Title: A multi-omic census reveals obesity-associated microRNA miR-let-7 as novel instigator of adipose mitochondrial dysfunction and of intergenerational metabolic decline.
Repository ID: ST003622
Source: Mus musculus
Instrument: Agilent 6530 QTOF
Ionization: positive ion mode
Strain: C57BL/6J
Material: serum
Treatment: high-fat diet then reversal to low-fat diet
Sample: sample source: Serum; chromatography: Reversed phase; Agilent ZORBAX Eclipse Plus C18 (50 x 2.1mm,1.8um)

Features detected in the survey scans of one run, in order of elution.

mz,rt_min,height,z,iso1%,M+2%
619.234,4.29,2.4e3,-,-,-
504.244,4.29,8.1e2,-,-,-
595.072,4.29,4.0e3,2,39,-
595.321,4.29,3.7e3,-,-,-
144.079,4.29,3.2e3,-,-,-
594.822,4.30,2.9e3,-,-,-
792.762,4.30,2.0e3,3,160,-
179.991,4.30,1.6e3,-,-,-
652.794,4.31,1.8e3,1,47,-
665.257,4.31,1.4e3,-,-,-
61.008,4.31,2.2e3,-,-,-
195.995,4.31,1.0e3,-,-,-
223.990,4.31,1.0e3,-,-,-
84.960,4.31,9.3e2,-,-,-
257.099,4.31,9.2e2,-,-,-
671.265,4.31,9.0e2,-,-,-
136.051,4.32,1.6e3,-,-,-
273.086,4.32,1.5e3,-,-,-
172.959,4.32,9.6e2,-,-,-
125.987,4.33,3.2e3,-,-,-
219.043,4.33,2.6e3,-,-,-
669.189,4.33,1.3e3,-,-,-
201.111,4.33,8.7e2,-,-,-
254.165,4.33,7.5e2,-,-,-
241.024,4.33,6.9e2,-,-,-
140.068,4.33,2.5e3,-,-,-
219.040,4.33,2.2e3,-,-,-
329.149,4.33,9.6e2,-,-,-
110.012,4.33,8.7e2,-,-,-
517.294,4.33,8.3e2,-,-,-
151.034,4.33,8.2e2,-,-,-
195.992,4.33,8.1e2,-,-,-
263.138,4.33,7.5e2,-,-,-
1003.022,4.33,7.1e2,2,63,-
178.125,4.34,1.1e3,-,-,-
188.074,4.34,9.5e2,-,-,-
663.268,4.34,8.4e2,-,-,-
91.504,4.34,8.3e2,-,-,-
802.430,4.34,7.8e2,-,-,-
375.152,4.34,1.1e3,-,-,-
663.259,4.34,8.6e2,-,-,-
668.856,4.35,9.7e2,-,-,-
425.163,4.35,9.4e2,-,-,-
802.817,4.35,7.4e2,-,-,-
261.097,4.35,4.0e3,-,-,-
245.186,4.35,3.4e3,-,-,-
130.008,4.35,2.0e3,-,-,-
116.976,4.35,1.3e3,-,-,-
419.315,4.35,8.0e2,-,-,-
276.064,4.36,4.0e3,-,-,-
358.150,4.36,3.1e3,-,-,-
217.105,4.36,1.1e3,-,-,-
709.275,4.36,9.0e2,-,-,-
117.089,4.36,8.1e2,-,-,-
305.162,4.36,7.9e2,-,-,-
158.963,4.37,1.9e3,-,-,-
216.132,4.37,1.7e3,-,-,-
167.013,4.37,1.5e3,-,-,-
97.969,4.37,1.4e3,-,-,-
59.058,4.37,8.4e2,-,-,-
304.190,4.37,8.3e2,-,-,-
218.174,4.37,7.9e2,-,-,-
181.987,4.37,7.2e2,-,-,-
377.178,4.37,4.1e3,-,-,-
192.064,4.37,2.0e3,-,-,-
225.079,4.37,1.7e3,-,-,-
207.065,4.37,1.7e3,-,-,-
210.167,4.37,1.3e3,-,-,-
231.107,4.37,1.1e3,-,-,-
312.145,4.37,1.0e3,-,-,-
431.219,4.37,7.7e2,-,-,-
860.435,4.38,3.0e3,1,47,-
386.204,4.38,2.4e3,-,-,-
453.211,4.38,3.2e3,-,-,-
289.128,4.38,2.7e3,-,-,-
278.142,4.38,2.0e3,-,-,-
188.070,4.38,1.9e3,-,-,-
309.032,4.38,1.7e3,-,-,-
257.981,4.38,1.4e3,-,-,-
345.989,4.38,1.0e3,-,-,-
232.119,4.38,9.2e2,-,-,-
83.060,4.38,7.1e2,-,-,-
391.158,4.39,2.9e3,-,-,-
76.040,4.39,2.6e3,-,-,-
284.172,4.39,2.5e3,-,-,-
257.099,4.39,1.4e3,-,-,-
421.167,4.39,1.3e3,-,-,-
428.187,4.39,1.3e3,-,-,-
770.515,4.39,8.4e2,-,-,-
356.193,4.39,3.8e3,-,-,-
134.060,4.39,2.2e3,-,-,-
308.963,4.39,2.1e3,-,-,-
106.086,4.39,2.0e3,-,-,-
257.103,4.39,1.5e3,-,-,-
238.110,4.39,1.1e3,-,-,-
292.991,4.39,9.1e2,-,-,-
476.271,4.40,1.2e3,-,-,-
156.042,4.40,9.5e2,-,-,-
315.108,4.40,8.5e2,-,-,-
358.183,4.40,3.9e3,2,41,-
114.128,4.40,3.3e3,-,-,-
105.035,4.40,2.2e3,-,-,-
77.039,4.40,9.6e2,-,-,-
110.015,4.40,8.8e2,-,-,-
147.076,4.40,7.6e2,-,-,-
732.374,4.41,2.5e3,-,-,-
737.329,4.41,1.9e3,1,36,-
715.352,4.41,1.1e3,-,-,-
306.141,4.41,1.1e3,-,-,-
340.261,4.41,9.1e2,-,-,-
535.606,4.42,3.3e3,3,74,-
813.894,4.42,1.6e3,-,-,-
334.221,4.42,1.1e3,-,-,-
100.157,4.42,8.9e2,-,-,-
362.237,4.42,8.3e2,-,-,-
473.196,4.42,4.2e3,-,-,-
127.112,4.42,2.1e3,-,-,-
175.034,4.42,1.7e3,-,-,-
274.183,4.42,7.1e2,-,-,-
467.193,4.43,2.5e3,-,-,-
429.232,4.43,2.5e3,-,-,-
253.118,4.43,2.2e3,-,-,-
343.138,4.43,1.4e3,-,-,-
98.984,4.43,8.7e2,-,-,-
291.075,4.43,8.7e2,-,-,-
242.060,4.43,8.2e2,-,-,-
319.173,4.44,3.2e3,-,-,-
213.109,4.44,1.1e3,-,-,-
149.117,4.44,9.8e2,-,-,-
309.133,4.44,9.7e2,-,-,-
392.182,4.44,7.9e2,-,-,-
512.576,4.44,7.9e2,-,-,-
723.364,4.44,7.3e2,3,76,-
61.037,4.44,7.2e2,-,-,-
380.192,4.45,2.3e3,-,-,-
402.176,4.45,1.7e3,-,-,-
497.231,4.45,1.6e3,1,30,-
465.192,4.45,8.9e2,-,-,-
670.389,4.45,8.5e2,-,-,-
223.989,4.45,1.1e3,-,-,-
776.403,4.45,9.9e2,1,59,-
781.357,4.45,8.9e2,-,-,-
332.205,4.45,8.9e2,-,-,-
430.227,4.46,2.6e3,-,-,-
179.992,4.46,1.4e3,-,-,-
217.125,4.46,1.3e3,-,-,-
460.254,4.46,1.1e3,-,-,-
210.170,4.47,3.8e3,-,-,-
117.092,4.47,2.4e3,-,-,-
435.185,4.47,1.7e3,-,-,-
59.051,4.47,1.5e3,-,-,-
298.127,4.47,2.7e3,-,-,-
275.106,4.47,2.5e3,-,-,-
146.981,4.47,1.1e3,-,-,-
498.141,4.47,8.1e2,-,-,-
405.173,4.48,3.4e3,1,20,-
101.079,4.48,1.6e3,-,-,-
883.120,4.48,2.1e3,2,94,-
136.050,4.48,1.6e3,-,-,-
115.075,4.48,1.3e3,-,-,-
188.072,4.48,1.1e3,-,-,-
209.077,4.48,8.7e2,-,-,-
473.260,4.49,1.2e3,-,-,-
204.124,4.49,8.7e2,-,-,-
309.132,4.49,8.3e2,-,-,-
109.075,4.49,8.0e2,-,-,-
140.069,4.49,3.0e3,-,-,-
413.195,4.49,2.9e3,2,33,-
883.288,4.49,2.3e3,3,89,-
328.197,4.49,2.1e3,-,-,-
333.154,4.49,1.6e3,-,-,-
145.046,4.49,1.3e3,-,-,-
511.217,4.49,1.3e3,-,-,-
223.155,4.49,1.1e3,-,-,-
757.668,4.49,1.0e3,-,-,-
757.821,4.49,7.9e2,-,-,-
184.987,4.49,7.5e2,-,-,-
105.034,4.50,3.6e3,-,-,-
883.444,4.50,1.9e3,-,-,-
757.245,4.50,1.4e3,-,-,-
757.387,4.50,1.8e3,-,-,-
1044.431,4.50,1.3e3,-,-,-
101.077,4.50,1.3e3,-,-,-
171.098,4.50,1.2e3,-,-,-
757.517,4.50,1.2e3,-,-,-
757.105,4.50,9.4e2,-,-,-
465.230,4.51,1.2e3,-,-,-
503.308,4.51,1.2e3,-,-,-
541.261,4.51,8.8e2,-,-,-
522.715,4.51,8.6e2,2,62,-
460.276,4.51,3.2e3,-,-,-
106.086,4.51,1.7e3,-,-,-
235.059,4.51,1.3e3,-,-,-
303.154,4.51,1.2e3,-,-,-
924.025,4.51,9.4e2,-,-,-
154.970,4.51,8.4e2,-,-,-
205.097,4.51,7.0e2,-,-,-
254.138,4.52,2.4e3,-,-,-
178.122,4.53,1.1e3,-,-,-
110.014,4.53,9.2e2,-,-,-
100.156,4.53,7.8e2,-,-,-
303.096,4.53,1.5e3,-,-,-
172.957,4.53,1.1e3,-,-,-
479.212,4.53,9.7e2,-,-,-
199.095,4.53,9.3e2,-,-,-
757.527,4.53,9.2e2,-,-,-
374.226,4.53,7.1e2,-,-,-
432.732,4.54,2.5e3,2,37,-
474.254,4.54,1.7e3,-,-,-
346.187,4.54,1.4e3,-,-,-
412.208,4.54,1.2e3,-,-,-
413.209,4.54,7.0e2,-,-,-
444.244,4.55,4.0e3,1,20,-
539.266,4.55,4.0e3,1,26,-
584.273,4.55,2.4e3,1,56,-
775.386,4.55,1.7e3,-,-,-
434.193,4.55,1.4e3,-,-,-
1044.215,4.55,7.4e2,-,-,-
569.315,4.55,3.8e3,1,33,-
983.493,4.55,2.0e3,-,-,-
449.201,4.55,1.6e3,-,-,-
167.013,4.55,1.4e3,-,-,-
470.801,4.55,1.3e3,-,-,-
990.716,4.55,1.1e3,-,-,-
988.233,4.55,8.4e2,-,-,-
223.992,4.55,8.0e2,-,-,-
987.975,4.55,7.6e2,2,92,-
976.997,4.56,3.7e3,-,-,-
982.990,4.56,3.6e3,1,18,-
982.491,4.56,1.1e3,-,-,-
547.333,4.56,7.5e2,-,-,-
986.722,4.56,7.3e2,-,-,-
986.980,4.56,7.2e2,-,-,-
787.190,4.56,7.0e2,-,-,-
216.139,4.56,2.8e3,-,-,-
982.743,4.56,2.6e3,2,111,-
904.831,4.57,2.4e3,-,-,-
754.186,4.57,2.2e3,-,-,-
176.038,4.57,2.2e3,-,-,-
781.379,4.57,1.6e3,-,-,-
224.040,4.57,1.4e3,-,-,-
304.080,4.57,1.3e3,-,-,-
454.745,4.57,1.3e3,2,70,-
780.888,4.57,1.2e3,-,-,-
937.437,4.57,7.9e2,-,-,-
905.829,4.58,3.2e3,-,-,-
754.194,4.58,3.0e3,-,-,-
646.886,4.58,1.4e3,-,-,-
646.737,4.58,1.2e3,-,-,-
372.222,4.58,1.2e3,-,-,-
190.088,4.58,1.2e3,-,-,-
647.160,4.58,9.9e2,-,-,-
90.009,4.58,9.1e2,-,-,-
170.118,4.58,4.2e3,-,-,-
188.128,4.58,3.7e3,-,-,-
226.102,4.58,2.9e3,-,-,-
906.216,4.58,1.3e3,-,-,-
231.124,4.59,1.7e3,-,-,-
175.033,4.59,8.5e2,-,-,-
368.171,4.59,1.4e3,-,-,-
344.253,4.59,9.2e2,-,-,-
194.137,4.59,8.9e2,-,-,-
578.338,4.60,3.6e3,1,25,-
346.185,4.60,2.9e3,1,28,-
583.293,4.60,2.1e3,1,22,-
101.078,4.60,1.4e3,-,-,-
183.099,4.60,1.1e3,-,-,-
402.268,4.60,1.0e3,-,-,-
830.927,4.60,1.0e3,-,-,-
957.836,4.60,1.2e3,-,-,-
547.108,4.61,3.9e3,1,24,-
116.071,4.61,3.4e3,-,-,-
204.124,4.61,3.3e3,-,-,-
579.047,4.61,2.1e3,-,-,-
316.987,4.61,3.2e3,-,-,-
301.021,4.61,3.2e3,-,-,-
165.091,4.61,2.9e3,-,-,-
77.039,4.61,2.3e3,-,-,-
488.270,4.61,2.0e3,1,34,-
179.512,4.61,1.7e3,-,-,-
383.114,4.61,1.4e3,-,-,-
569.094,4.61,1.3e3,-,-,-
493.225,4.61,1.2e3,-,-,-
345.150,4.61,1.1e3,-,-,-
333.029,4.61,8.9e2,-,-,-
733.893,4.62,1.3e3,-,-,-
308.150,4.62,1.1e3,-,-,-
171.525,4.62,1.1e3,-,-,-
167.107,4.62,7.7e2,-,-,-
225.114,4.63,2.9e3,-,-,-
307.036,4.63,1.5e3,-,-,-
692.371,4.63,1.2e3,-,-,-
128.107,4.63,9.8e2,-,-,-
174.113,4.63,2.0e3,-,-,-
159.001,4.63,6.9e2,-,-,-
172.097,4.64,3.3e3,-,-,-
114.067,4.64,2.8e3,-,-,-
316.212,4.64,1.1e3,-,-,-
223.991,4.64,9.5e2,-,-,-
652.410,4.65,3.8e3,1,39,-
622.364,4.65,2.0e3,1,52,-
319.139,4.65,1.5e3,-,-,-
475.327,4.65,1.2e3,-,-,-
657.368,4.65,1.0e3,-,-,-
145.045,4.65,8.3e2,-,-,-
453.344,4.65,7.2e2,-,-,-
295.116,4.65,1.4e3,-,-,-
318.185,4.65,1.1e3,-,-,-
627.975,4.66,2.1e3,3,108,-
123.116,4.66,1.1e3,-,-,-
952.452,4.66,1.1e3,2,95,-
943.990,4.66,8.7e2,-,-,-
110.015,4.66,8.0e2,-,-,-
178.125,4.66,7.6e2,-,-,-
655.303,4.66,7.0e2,-,-,-
81.070,4.67,2.2e3,-,-,-
632.343,4.67,1.2e3,-,-,-
304.213,4.67,3.1e3,-,-,-
121.140,4.67,2.7e3,-,-,-
102.128,4.67,1.1e3,-,-,-
245.018,4.67,7.5e2,-,-,-
216.064,4.68,2.2e3,-,-,-
42.035,4.68,7.8e2,-,-,-
179.994,4.68,7.8e2,-,-,-
100.156,4.68,7.2e2,-,-,-
1045.539,4.69,2.0e3,1,49,25
158.962,4.69,1.4e3,-,-,-
359.715,4.69,9.9e2,-,-,-
284.147,4.69,8.5e2,-,-,-
229.041,4.69,3.6e3,1,12,-
696.435,4.69,2.2e3,-,-,-
169.086,4.69,2.1e3,-,-,-
209.080,4.70,1.1e3,-,-,-
136.050,4.70,1.1e3,-,-,-
666.387,4.70,9.4e2,-,-,-
352.169,4.70,2.4e3,-,-,-
132.101,4.70,2.3e3,-,-,-
86.097,4.70,8.3e2,-,-,-
187.096,4.70,7.8e2,-,-,-
175.120,4.70,7.5e2,-,-,-
614.352,4.71,2.5e3,2,84,-
128.108,4.71,2.0e3,-,-,-
196.096,4.71,1.3e3,-,-,-
827.394,4.71,1.3e3,-,-,-
849.383,4.71,9.0e2,-,-,-
90.007,4.71,8.0e2,-,-,-
947.567,4.71,4.1e3,1,48,-
266.137,4.71,3.9e3,1,21,-
800.849,4.72,1.9e3,1,70,-
207.060,4.72,1.4e3,-,-,-
379.252,4.72,1.2e3,-,-,-
439.110,4.72,9.4e2,-,-,-
417.128,4.72,1.8e3,-,-,-
109.101,4.72,1.6e3,-,-,-
740.464,4.72,1.3e3,-,-,-
216.123,4.72,1.1e3,-,-,-
745.421,4.72,6.9e2,-,-,-
190.033,4.73,1.0e3,-,-,-
271.148,4.73,8.2e2,-,-,-
98.986,4.74,7.9e2,-,-,-
380.244,4.74,7.4e2,-,-,-
127.113,4.74,2.4e3,-,-,-
274.181,4.74,2.3e3,-,-,-
371.137,4.74,2.1e3,1,25,-
157.087,4.75,2.5e3,-,-,-
229.043,4.75,1.7e3,-,-,-
270.043,4.75,1.6e3,-,-,-
172.098,4.75,9.0e2,-,-,-
175.101,4.75,8.7e2,-,-,-
204.121,4.75,8.3e2,-,-,-
373.105,4.76,2.8e3,-,-,-
341.129,4.76,1.1e3,-,-,-
419.317,4.76,7.8e2,-,-,-
351.122,4.76,1.8e3,-,-,-
395.089,4.76,1.5e3,-,-,-
204.125,4.76,1.3e3,-,-,-
460.171,4.76,1.2e3,-,-,-
144.983,4.77,2.6e3,-,-,-
182.190,4.77,1.9e3,-,-,-
297.155,4.77,1.1e3,-,-,-
103.956,4.77,1.0e3,-,-,-
263.075,4.77,9.8e2,-,-,-
223.990,4.77,7.2e2,-,-,-
255.123,4.77,1.2e3,-,-,-
145.048,4.77,8.2e2,-,-,-
924.018,4.79,9.6e2,-,-,-
146.982,4.79,9.2e2,-,-,-
173.026,4.79,3.4e3,2,13,-
165.091,4.79,3.2e3,-,-,-
349.063,4.79,2.9e3,1,22,-
689.082,4.79,2.5e3,1,32,-
1017.151,4.79,2.0e3,1,52,-
801.441,4.79,9.2e2,-,-,-
665.105,4.79,8.5e2,-,-,-
105.044,4.79,8.2e2,-,-,-
93.071,4.79,7.8e2,-,-,-
209.119,4.80,2.8e3,-,-,-
957.213,4.80,2.2e3,1,43,20
125.001,4.80,2.1e3,-,-,-
377.058,4.80,1.7e3,-,-,-
